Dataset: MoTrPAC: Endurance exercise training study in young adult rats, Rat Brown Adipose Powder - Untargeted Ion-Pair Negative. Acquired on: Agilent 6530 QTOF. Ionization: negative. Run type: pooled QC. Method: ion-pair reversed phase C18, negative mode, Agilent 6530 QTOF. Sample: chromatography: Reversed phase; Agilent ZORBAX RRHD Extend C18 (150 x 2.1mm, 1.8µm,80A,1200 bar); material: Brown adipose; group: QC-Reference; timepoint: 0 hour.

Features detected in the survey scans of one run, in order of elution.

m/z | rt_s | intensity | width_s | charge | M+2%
644.209 | 133 | 2.3e3 | 7 | - | -
629.150 | 133 | 2.3e3 | 7 | - | -
519.131 | 133 | 2.1e3 | 9 | - | -
524.264 | 133 | 2.1e3 | 4 | - | -
683.264 | 133 | 2.0e3 | 5 | - | -
689.283 | 133 | 2.0e3 | 5 | - | -
549.049 | 133 | 1.9e3 | 22 | - | -
415.148 | 134 | 5.8e3 | 9 | 1 | -
189.097 | 134 | 5.3e3 | 8 | - | -
304.103 | 134 | 5.1e3 | 7 | - | -
486.222 | 134 | 4.4e3 | 7 | - | -
354.083 | 134 | 3.9e3 | 8 | - | -
562.207 | 134 | 3.5e3 | 7 | - | -
568.225 | 134 | 3.3e3 | 8 | - | -
509.105 | 134 | 3.2e3 | 8 | - | -
536.209 | 134 | 3.2e3 | 6 | - | -
442.262 | 134 | 2.8e3 | 5 | - | -
594.230 | 134 | 2.6e3 | 6 | - | -
580.167 | 134 | 2.6e3 | 6 | - | -
310.122 | 134 | 2.1e3 | 9 | - | -
361.143 | 134 | 2.0e3 | 5 | - | -
620.119 | 134 | 1.9e3 | 6 | - | -
448.190 | 134 | 1.8e3 | 5 | - | -
586.189 | 134 | 1.8e3 | 7 | - | -
382.115 | 134 | 1.8e3 | 10 | - | -
417.063 | 135 | 3.7e3 | 7 | - | -
612.192 | 135 | 3.0e3 | 9 | - | -
551.136 | 135 | 1.8e3 | 7 | - | -
300.117 | 135 | 1.8e3 | 9 | - | -
325.042 | 136 | 5.4e3 | 8 | - | -
380.089 | 136 | 2.4e3 | 11 | - | -
250.952 | 136 | 2.2e3 | 12 | - | -
462.093 | 136 | 2.1e3 | 11 | - | -
386.107 | 136 | 2.0e3 | 12 | - | -
648.015 | 136 | 1.8e3 | 13 | - | -
398.062 | 137 | 2.8e3 | 11 | - | -
236.004 | 137 | 2.7e3 | 12 | - | -
453.087 | 137 | 2.1e3 | 23 | - | -
326.988 | 138 | 3.5e3 | 10 | - | -
430.971 | 138 | 2.0e3 | 7 | - | -
410.938 | 138 | 2.0e3 | 13 | - | -
309.016 | 138 | 1.9e3 | 12 | - | -
556.971 | 139 | 6.4e3 | 9 | - | -
516.957 | 139 | 2.2e3 | 5 | - | -
656.951 | 139 | 2.2e3 | 4 | - | -
692.076 | 139 | 2.2e3 | 15 | - | -
413.000 | 139 | 2.0e3 | 5 | - | -
658.945 | 139 | 1.9e3 | 6 | - | -
531.984 | 139 | 1.9e3 | 12 | - | -
534.086 | 140 | 6.0e3 | 15 | - | -
552.059 | 140 | 5.8e3 | 26 | - | -
610.069 | 140 | 3.8e3 | 14 | - | -
616.092 | 140 | 2.9e3 | 17 | - | -
548.039 | 140 | 2.8e3 | 25 | - | -
423.030 | 140 | 2.4e3 | 8 | - | -
494.070 | 140 | 2.4e3 | 8 | - | -
540.107 | 140 | 2.4e3 | 20 | - | -
554.056 | 140 | 2.4e3 | 28 | - | -
630.041 | 140 | 2.2e3 | 26 | - | -
449.978 | 140 | 2.1e3 | 7 | - | -
427.995 | 140 | 2.0e3 | 6 | - | -
470.056 | 141 | 7.0e3 | 24 | - | -
458.103 | 141 | 4.7e3 | 24 | - | -
506.024 | 141 | 2.7e3 | 21 | - | -
710.048 | 141 | 2.5e3 | 14 | - | -
687.162 | 141 | 2.4e3 | 20 | - | -
199.851 | 141 | 2.3e3 | 28 | - | -
630.037 | 141 | 2.1e3 | 14 | - | -
395.093 | 141 | 2.1e3 | 5 | - | -
547.042 | 141 | 1.8e3 | 25 | - | -
605.159 | 142 | 5.7e3 | 13 | - | -
623.133 | 142 | 5.4e3 | 11 | - | -
528.069 | 142 | 4.0e3 | 25 | - | -
472.053 | 142 | 3.5e3 | 22 | - | -
599.142 | 142 | 3.4e3 | 12 | 1 | -
517.139 | 142 | 3.4e3 | 11 | - | -
547.149 | 142 | 3.3e3 | 10 | - | -
693.188 | 142 | 1.8e3 | 8 | - | -
484.159 | 142 | 1.8e3 | 10 | - | -
521.055 | 142 | 1.8e3 | 12 | - | -
600.249 | 143 | 7.6e3 | 9 | - | -
215.065 | 143 | 6.1e3 | 8 | - | -
529.176 | 143 | 5.8e3 | 12 | - | -
453.193 | 143 | 4.2e3 | 12 | - | -
606.182 | 143 | 3.4e3 | 6 | - | -
611.180 | 143 | 3.4e3 | 11 | - | -
490.098 | 143 | 3.3e3 | 10 | - | -
308.046 | 143 | 3.2e3 | 11 | - | -
705.134 | 143 | 2.9e3 | 13 | - | -
374.118 | 143 | 2.8e3 | 8 | - | -
771.298 | 143 | 2.7e3 | 6 | - | -
448.281 | 143 | 2.1e3 | 4 | - | -
681.143 | 143 | 2.1e3 | 21 | - | -
535.201 | 143 | 2.1e3 | 7 | - | -
352.009 | 143 | 1.9e3 | 12 | - | -
852.189 | 143 | 1.9e3 | 5 | - | -
559.124 | 143 | 1.9e3 | 12 | - | -
759.351 | 143 | 1.8e3 | 5 | - | -
448.194 | 144 | 7.7e3 | 7 | - | -
423.083 | 144 | 7.3e3 | 9 | - | -
612.202 | 144 | 6.8e3 | 7 | 1 | 44
601.270 | 144 | 6.7e3 | 5 | 1 | -
671.323 | 144 | 6.7e3 | 7 | 1 | -
595.338 | 144 | 6.6e3 | 6 | - | -
665.303 | 144 | 6.1e3 | 7 | - | -
383.143 | 144 | 5.8e3 | 7 | 1 | 34
115.921 | 144 | 5.7e3 | 15 | - | -
454.216 | 144 | 5.4e3 | 7 | - | -
694.207 | 144 | 4.7e3 | 9 | - | -
676.233 | 144 | 4.6e3 | 9 | - | -
643.173 | 144 | 4.1e3 | 8 | - | -
683.274 | 144 | 4.1e3 | 6 | - | -
535.109 | 144 | 3.7e3 | 13 | - | -
754.348 | 144 | 3.4e3 | 5 | - | -
523.059 | 144 | 3.4e3 | 11 | - | -
594.133 | 144 | 3.3e3 | 7 | - | -
295.205 | 144 | 3.3e3 | 5 | - | -
688.186 | 144 | 3.2e3 | 8 | - | -
714.247 | 144 | 3.2e3 | 7 | - | -
836.351 | 144 | 3.1e3 | 5 | - | -
588.211 | 144 | 3.1e3 | 7 | - | -
601.357 | 144 | 2.9e3 | 4 | - | -
450.194 | 144 | 2.8e3 | 5 | - | -
760.368 | 144 | 2.7e3 | 5 | - | -
61.989 | 144 | 2.6e3 | 18 | - | -
748.415 | 144 | 2.6e3 | 4 | - | -
317.102 | 144 | 2.5e3 | 6 | - | -
441.056 | 144 | 2.4e3 | 6 | - | -
456.212 | 144 | 2.4e3 | 5 | - | -
467.143 | 144 | 2.3e3 | 8 | - | -
564.014 | 144 | 2.2e3 | 11 | - | -
670.117 | 144 | 2.2e3 | 7 | - | -
685.278 | 144 | 2.2e3 | 5 | - | -
729.236 | 144 | 2.1e3 | 6 | - | -
613.312 | 144 | 2.1e3 | 5 | - | -
829.311 | 144 | 2.1e3 | 5 | - | -
688.279 | 144 | 2.0e3 | 4 | - | -
659.285 | 144 | 2.0e3 | 5 | - | -
696.204 | 144 | 2.0e3 | 6 | - | -
492.094 | 144 | 2.0e3 | 9 | - | -
300.114 | 144 | 2.0e3 | 12 | - | -
747.205 | 144 | 1.9e3 | 5 | - | -
385.946 | 144 | 1.8e3 | 23 | - | -
549.216 | 145 | 6.7e3 | 8 | 1 | -
536.220 | 145 | 6.4e3 | 7 | - | -
417.066 | 145 | 6.2e3 | 9 | - | -
561.171 | 145 | 6.1e3 | 8 | 1 | 63
524.265 | 145 | 5.7e3 | 7 | - | -
607.291 | 145 | 5.6e3 | 5 | - | -
111.021 | 145 | 5.5e3 | 14 | - | -
124.008 | 145 | 5.2e3 | 14 | - | -
576.160 | 145 | 5.1e3 | 8 | - | -
270.005 | 145 | 4.9e3 | 10 | - | -
218.111 | 145 | 4.8e3 | 12 | - | -
570.141 | 145 | 4.7e3 | 7 | - | -
742.397 | 145 | 4.5e3 | 6 | - | -
588.113 | 145 | 4.4e3 | 7 | - | -
618.223 | 145 | 4.3e3 | 8 | 1 | 38
567.190 | 145 | 4.1e3 | 7 | - | -
617.112 | 145 | 3.9e3 | 11 | 1 | 45
558.163 | 145 | 3.7e3 | 6 | - | -
702.293 | 145 | 3.7e3 | 8 | - | -
246.028 | 145 | 3.6e3 | 22 | - | -
736.378 | 145 | 3.5e3 | 5 | 1 | -
689.295 | 145 | 3.5e3 | 5 | - | -
696.276 | 145 | 3.5e3 | 8 | - | -
677.341 | 145 | 3.5e3 | 6 | - | -
288.180 | 145 | 3.5e3 | 6 | - | -
765.279 | 145 | 3.4e3 | 7 | - | -
555.235 | 145 | 3.3e3 | 7 | - | -
747.307 | 145 | 3.3e3 | 7 | - | -
606.273 | 145 | 3.2e3 | 7 | - | -
753.326 | 145 | 3.1e3 | 6 | - | -
435.037 | 145 | 3.0e3 | 7 | - | -
824.399 | 145 | 2.9e3 | 5 | - | -
432.073 | 145 | 2.8e3 | 10 | - | -
538.215 | 145 | 2.8e3 | 6 | - | -
379.174 | 145 | 2.7e3 | 5 | - | -
770.189 | 145 | 2.6e3 | 9 | - | -
432.030 | 145 | 2.5e3 | 6 | - | -
818.382 | 145 | 2.5e3 | 5 | - | -
847.281 | 145 | 2.4e3 | 7 | - | -
462.132 | 145 | 2.4e3 | 6 | - | -
700.225 | 145 | 2.3e3 | 8 | - | -
645.169 | 145 | 2.3e3 | 8 | 1 | -
590.110 | 145 | 2.2e3 | 6 | - | -
759.255 | 145 | 2.1e3 | 6 | - | -
375.120 | 145 | 2.1e3 | 6 | - | -
248.023 | 145 | 2.1e3 | 7 | - | -
385.048 | 145 | 2.1e3 | 11 | - | -
569.184 | 145 | 2.0e3 | 6 | - | -
582.178 | 145 | 2.0e3 | 7 | - | -
615.206 | 145 | 2.0e3 | 5 | - | -
708.311 | 145 | 1.9e3 | 5 | - | -
778.282 | 145 | 1.8e3 | 6 | - | -
690.186 | 145 | 1.8e3 | 5 | - | -
100.933 | 146 | 7.1e3 | 15 | - | -
402.159 | 146 | 6.7e3 | 9 | - | -
371.188 | 146 | 6.6e3 | 8 | - | -
465.146 | 146 | 5.1e3 | 11 | - | -
625.202 | 146 | 4.5e3 | 10 | 1 | -
543.126 | 146 | 4.2e3 | 11 | 1 | -
487.090 | 146 | 3.9e3 | 9 | - | -
631.219 | 146 | 3.9e3 | 10 | - | -
682.254 | 146 | 3.3e3 | 11 | - | -
543.200 | 146 | 2.9e3 | 7 | - | -
303.044 | 146 | 2.9e3 | 9 | - | -
390.050 | 146 | 2.9e3 | 24 | - | -
776.211 | 146 | 2.9e3 | 9 | - | -
279.039 | 146 | 2.9e3 | 13 | - | -
670.214 | 146 | 2.7e3 | 7 | - | -
505.086 | 146 | 2.6e3 | 14 | - | -
538.121 | 146 | 2.3e3 | 7 | - | -
686.076 | 146 | 2.0e3 | 8 | - | -
689.130 | 146 | 2.0e3 | 7 | - | -
676.135 | 146 | 1.9e3 | 8 | - | -
796.247 | 146 | 1.8e3 | 5 | - | -
478.143 | 147 | 6.9e3 | 11 | - | -
430.077 | 147 | 5.7e3 | 12 | - | -
110.025 | 147 | 5.7e3 | 13 | - | -
375.008 | 147 | 4.8e3 | 6 | - | -
517.040 | 147 | 4.0e3 | 10 | - | -
446.066 | 147 | 4.0e3 | 22 | - | -
200.057 | 147 | 3.8e3 | 13 | - | -
699.116 | 147 | 3.6e3 | 12 | - | -
536.060 | 147 | 3.0e3 | 11 | - | -
499.067 | 147 | 3.0e3 | 20 | - | -
345.992 | 147 | 2.9e3 | 16 | - | -
303.943 | 147 | 2.8e3 | 18 | - | -
625.131 | 147 | 2.5e3 | 11 | - | -
652.144 | 147 | 2.4e3 | 13 | - | -
717.094 | 147 | 2.3e3 | 8 | - | -
542.131 | 147 | 2.1e3 | 7 | - | -
649.190 | 147 | 2.1e3 | 7 | - | -
466.035 | 147 | 2.0e3 | 20 | - | -
368.077 | 147 | 2.0e3 | 12 | - | -
471.058 | 147 | 2.0e3 | 14 | - | -
533.004 | 147 | 1.9e3 | 9 | - | -
118.929 | 148 | 5.1e3 | 16 | - | -
472.125 | 148 | 4.5e3 | 13 | - | -
464.037 | 148 | 4.3e3 | 22 | - | -
512.080 | 148 | 3.9e3 | 12 | - | -
560.146 | 148 | 3.3e3 | 12 | - | -
572.100 | 148 | 3.1e3 | 12 | - | -
394.072 | 148 | 2.8e3 | 22 | - | -
701.100 | 148 | 2.7e3 | 7 | - | -
467.046 | 148 | 2.4e3 | 23 | - | -
543.046 | 148 | 2.4e3 | 9 | - | -
519.038 | 148 | 2.3e3 | 9 | - | -
781.119 | 148 | 2.2e3 | 14 | - | -
574.096 | 148 | 2.1e3 | 8 | - | -
500.124 | 148 | 2.0e3 | 4 | - | -
133.923 | 148 | 1.9e3 | 12 | - | -
534.083 | 149 | 6.3e3 | 10 | - | -
554.127 | 149 | 6.0e3 | 9 | - | -
546.040 | 149 | 5.2e3 | 28 | - | -
416.017 | 149 | 3.9e3 | 14 | - | -
576.105 | 149 | 3.8e3 | 8 | - | -
616.083 | 149 | 3.1e3 | 12 | - | -
610.067 | 149 | 3.0e3 | 7 | - | -
634.062 | 149 | 2.9e3 | 10 | - | -
458.928 | 149 | 2.7e3 | 15 | - | -
494.102 | 149 | 2.6e3 | 12 | - | -
570.053 | 149 | 2.2e3 | 7 | - | -
540.101 | 149 | 2.2e3 | 9 | - | -
443.002 | 150 | 4.8e3 | 9 | - | -
628.044 | 150 | 4.8e3 | 20 | - | -
525.004 | 150 | 2.2e3 | 7 | - | -
427.995 | 150 | 2.2e3 | 7 | - | -
582.012 | 150 | 2.2e3 | 8 | - | -
658.107 | 150 | 1.9e3 | 6 | - | -
523.009 | 151 | 4.7e3 | 10 | - | -
429.051 | 151 | 4.4e3 | 7 | - | -
362.999 | 151 | 2.9e3 | 8 | - | -
303.083 | 151 | 2.7e3 | 14 | - | -
451.984 | 151 | 2.7e3 | 16 | - | -
509.113 | 151 | 2.6e3 | 5 | - | -
518.988 | 151 | 2.4e3 | 8 | - | -
519.999 | 151 | 2.1e3 | 5 | - | -
407.068 | 152 | 5.5e3 | 8 | - | -
382.982 | 152 | 4.5e3 | 10 | 1 | -
483.054 | 152 | 4.4e3 | 9 | - | -
516.991 | 152 | 4.2e3 | 7 | - | -
362.001 | 152 | 4.2e3 | 16 | - | -
540.970 | 152 | 3.8e3 | 9 | - | -
347.047 | 152 | 3.2e3 | 8 | - | -
581.018 | 152 | 2.8e3 | 5 | - | -
498.018 | 152 | 2.2e3 | 6 | - | -
531.976 | 152 | 1.9e3 | 15 | - | -
559.040 | 152 | 1.9e3 | 4 | - | -
546.985 | 152 | 1.8e3 | 11 | - | -
505.034 | 153 | 6.4e3 | 8 | - | -
558.966 | 153 | 5.0e3 | 17 | - | -
318.975 | 153 | 3.6e3 | 19 | - | -
387.026 | 153 | 3.2e3 | 15 | - | -
394.961 | 153 | 3.0e3 | 21 | - | -
464.988 | 153 | 2.4e3 | 10 | - | -
532.980 | 153 | 2.1e3 | 16 | - | -
622.979 | 153 | 2.0e3 | 6 | - | -
756.944 | 153 | 1.9e3 | 9 | - | -
159.940 | 153 | 1.9e3 | 24 | - | -
545.013 | 154 | 5.1e3 | 16 | - | -
476.965 | 154 | 4.1e3 | 18 | 1 | -
562.987 | 154 | 3.8e3 | 16 | - | -
267.935 | 154 | 2.9e3 | 19 | - | -
455.996 | 154 | 2.2e3 | 35 | - | -
531.917 | 154 | 1.9e3 | 14 | - | -
802.973 | 154 | 1.8e3 | 11 | - | -
400.979 | 155 | 4.7e3 | 24 | - | -
574.949 | 155 | 4.4e3 | 20 | - | -
598.956 | 155 | 4.2e3 | 14 | - | -
620.998 | 155 | 4.1e3 | 12 | - | -
576.941 | 155 | 4.0e3 | 16 | 1 | 46
510.934 | 155 | 3.8e3 | 14 | - | -
714.954 | 155 | 3.2e3 | 9 | - | -
796.961 | 155 | 2.7e3 | 9 | - | -
594.938 | 155 | 2.5e3 | 11 | - | -
703.004 | 155 | 2.3e3 | 13 | - | -
734.922 | 155 | 2.1e3 | 14 | - | -
536.911 | 155 | 2.0e3 | 12 | - | -
564.987 | 155 | 2.0e3 | 12 | - | -
638.972 | 156 | 6.0e3 | 14 | 1 | 61
592.938 | 156 | 3.3e3 | 16 | - | -
249.978 | 156 | 3.3e3 | 25 | - | -
720.976 | 156 | 3.2e3 | 13 | - | -
378.904 | 156 | 3.2e3 | 13 | - | -
552.886 | 156 | 3.0e3 | 16 | - | -
632.955 | 156 | 2.9e3 | 11 | - | -
554.871 | 156 | 2.9e3 | 19 | 1 | -
534.921 | 156 | 2.7e3 | 18 | - | -
674.938 | 156 | 2.6e3 | 7 | - | -
593.950 | 156 | 2.5e3 | 18 | - | -
627.016 | 156 | 2.3e3 | 15 | - | -
696.922 | 156 | 2.2e3 | 12 | - | -
698.942 | 156 | 2.2e3 | 14 | - | -
634.950 | 156 | 2.2e3 | 13 | - | -
540.928 | 156 | 2.1e3 | 14 | - | -
650.929 | 156 | 2.1e3 | 12 | - | -
644.982 | 156 | 2.1e3 | 10 | - | -
478.980 | 156 | 2.0e3 | 14 | - | -
538.926 | 156 | 2.0e3 | 13 | - | -
696.986 | 156 | 1.9e3 | 7 | - | -
538.996 | 157 | 7.2e3 | 15 | - | -
392.965 | 157 | 7.1e3 | 20 | 1 | -
316.979 | 157 | 6.9e3 | 33 | - | -
580.984 | 157 | 4.1e3 | 14 | - | -
511.951 | 157 | 4.0e3 | 11 | - | -
656.952 | 157 | 4.0e3 | 15 | 1 | -
291.989 | 157 | 3.5e3 | 28 | - | -
296.900 | 157 | 3.5e3 | 18 | - | -
492.946 | 157 | 3.3e3 | 17 | - | -
732.932 | 157 | 2.9e3 | 14 | - | -
680.957 | 157 | 2.8e3 | 12 | - | -
494.936 | 157 | 2.7e3 | 21 | - | -
614.922 | 157 | 2.7e3 | 13 | - | -
472.861 | 157 | 2.7e3 | 7 | - | -
518.952 | 157 | 2.5e3 | 11 | - | -
314.873 | 157 | 2.5e3 | 20 | - | -
572.837 | 157 | 2.2e3 | 6 | - | -
365.919 | 157 | 2.2e3 | 25 | - | -
610.907 | 157 | 2.2e3 | 17 | - | -
368.917 | 157 | 2.2e3 | 8 | - | -
611.922 | 157 | 2.1e3 | 16 | - | -
512.936 | 157 | 2.0e3 | 7 | - | -
469.029 | 157 | 1.9e3 | 17 | - | -
618.911 | 157 | 1.9e3 | 9 | - | -
600.957 | 157 | 1.9e3 | 12 | - | -
478.879 | 157 | 1.8e3 | 16 | - | -
173.013 | 157 | 1.8e3 | 19 | - | -
498.983 | 158 | 5.5e3 | 17 | - | -
232.869 | 158 | 4.5e3 | 17 | - | -
305.023 | 158 | 3.6e3 | 14 | - | -
368.923 | 158 | 3.2e3 | 26 | - | -
396.876 | 158 | 3.0e3 | 14 | - | -
616.926 | 158 | 2.9e3 | 14 | - | -
429.949 | 158 | 2.8e3 | 16 | - | -
532.922 | 158 | 2.8e3 | 19 | - | -
714.960 | 158 | 2.7e3 | 7 | - | -
658.941 | 158 | 2.6e3 | 16 | - | -
529.923 | 158 | 2.4e3 | 18 | - | -
692.916 | 158 | 2.1e3 | 13 | - | -
550.953 | 158 | 2.1e3 | 13 | - | -
460.910 | 158 | 2.0e3 | 8 | - | -
714.886 | 158 | 1.9e3 | 9 | - | -
528.913 | 158 | 1.8e3 | 7 | - | -
422.998 | 159 | 5.9e3 | 14 | - | -
434.950 | 159 | 4.6e3 | 22 | - | -
550.888 | 159 | 3.0e3 | 17 | - | -
652.925 | 159 | 2.1e3 | 16 | - | -
431.942 | 159 | 1.9e3 | 14 | - | -
399.983 | 159 | 1.8e3 | 9 | - | -
236.971 | 160 | 6.8e3 | 30 | - | -
505.000 | 160 | 3.1e3 | 11 | - | -
232.976 | 160 | 2.3e3 | 17 | - | -
218.006 | 160 | 2.2e3 | 21 | - | -
210.922 | 160 | 1.9e3 | 18 | - | -
189.957 | 160 | 1.8e3 | 14 | - | -
410.939 | 161 | 2.6e3 | 22 | - | -
450.920 | 161 | 2.6e3 | 19 | - | -
580.934 | 161 | 1.9e3 | 25 | - | -
